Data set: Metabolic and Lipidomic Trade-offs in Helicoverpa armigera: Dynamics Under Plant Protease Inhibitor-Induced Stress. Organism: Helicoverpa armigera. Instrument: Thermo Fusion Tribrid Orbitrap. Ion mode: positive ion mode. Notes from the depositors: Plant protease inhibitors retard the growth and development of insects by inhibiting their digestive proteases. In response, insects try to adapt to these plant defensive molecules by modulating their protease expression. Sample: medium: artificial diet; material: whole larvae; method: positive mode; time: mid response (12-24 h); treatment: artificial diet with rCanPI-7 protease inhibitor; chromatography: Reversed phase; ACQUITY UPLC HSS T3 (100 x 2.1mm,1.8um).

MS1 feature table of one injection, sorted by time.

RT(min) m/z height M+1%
1.24 387.191 1.1e6 19
1.24 450.319 6.0e5 24
1.24 329.241 5.5e5 19
1.24 520.337 5.0e5 56
1.24 426.318 4.8e5 22
1.24 425.146 3.7e5 24
1.24 343.293 3.5e5 16
1.24 432.308 2.4e5 33
1.24 440.334 2.1e5 -
1.24 409.172 2.0e5 -
1.24 475.290 1.8e5 -
1.24 978.615 1.8e5 48
1.24 414.297 1.7e5 -
1.24 405.165 1.6e5 -
1.24 432.248 1.6e5 -
1.24 632.455 1.3e5 28
1.24 344.277 1.3e5 -
1.24 676.480 1.3e5 -
1.24 564.363 1.2e5 52
1.24 381.249 1.2e5 -
1.24 373.271 1.1e5 -
1.24 440.275 1.0e5 -
1.24 762.552 1.0e5 -
1.24 365.275 9.3e4 -
1.24 542.423 9.1e4 -
1.24 351.223 9.0e4 -
1.24 320.293 8.9e4 -
1.24 309.204 7.8e4 -
1.24 490.290 7.1e4 -
1.24 367.209 6.6e4 -
1.24 1022.642 6.1e4 -
1.27 476.311 8.6e5 50
1.27 498.324 7.1e5 56
1.27 538.347 6.0e5 -
1.27 934.589 3.9e5 45
1.27 346.225 3.4e5 23
1.27 619.284 1.8e5 43
1.27 588.428 1.4e5 -
1.27 359.256 1.2e5 -
1.27 554.342 1.1e5 -
1.27 300.288 1.1e5 -
1.27 469.262 1.1e5 -
1.27 473.250 7.9e4 -
1.27 522.352 7.2e4 -
1.30 335.256 1.1e6 22
1.30 254.246 1.1e6 19
1.30 890.563 7.5e5 42
1.30 454.298 6.9e5 55
1.30 463.254 5.9e5 26
1.30 617.266 3.7e5 38
1.30 332.314 3.4e5 23
1.30 408.272 3.2e5 -
1.30 432.285 2.9e5 45
1.30 612.311 2.9e5 31
1.30 478.327 2.2e5 44
1.30 518.283 1.5e5 -
1.30 259.204 1.5e5 -
1.30 445.785 1.2e5 56
1.30 639.248 1.1e5 -
1.30 723.417 1.1e5 -
1.30 544.402 1.1e5 -
1.30 467.799 1.0e5 71
1.30 500.340 9.4e4 -
1.30 633.241 8.1e4 -
1.30 636.311 7.1e4 -
1.30 485.236 6.8e4 -
1.30 867.467 6.1e4 -
1.30 470.356 6.0e4 -
1.33 846.537 1.3e6 43
1.33 577.274 8.7e5 34
1.33 544.264 5.3e5 34
1.33 261.220 2.8e5 -
1.33 360.308 2.6e5 21
1.33 456.314 2.6e5 54
1.33 630.475 1.8e5 31
1.33 434.301 1.7e5 44
1.33 674.501 1.6e5 45
1.33 601.274 1.5e5 -
1.33 663.287 1.5e5 30
1.33 586.449 1.4e5 -
1.33 288.278 1.3e5 -
1.33 520.298 1.2e5 35
1.33 312.251 1.2e5 -
1.33 894.595 1.0e5 55
1.33 381.225 8.4e4 -
1.33 421.217 8.2e4 -
1.33 500.376 7.8e4 -
1.33 564.228 7.3e4 -
1.33 556.236 6.7e4 -
1.33 378.238 6.1e4 -
1.33 758.565 6.1e4 57
1.37 286.309 1.4e6 18
1.37 315.251 1.2e6 24
1.37 466.290 5.8e5 19
1.37 806.543 5.1e5 48
1.37 450.288 3.5e5 35
1.37 435.233 3.0e5 28
1.37 542.246 2.8e5 27
1.37 850.569 2.7e5 50
1.37 649.462 2.5e5 37
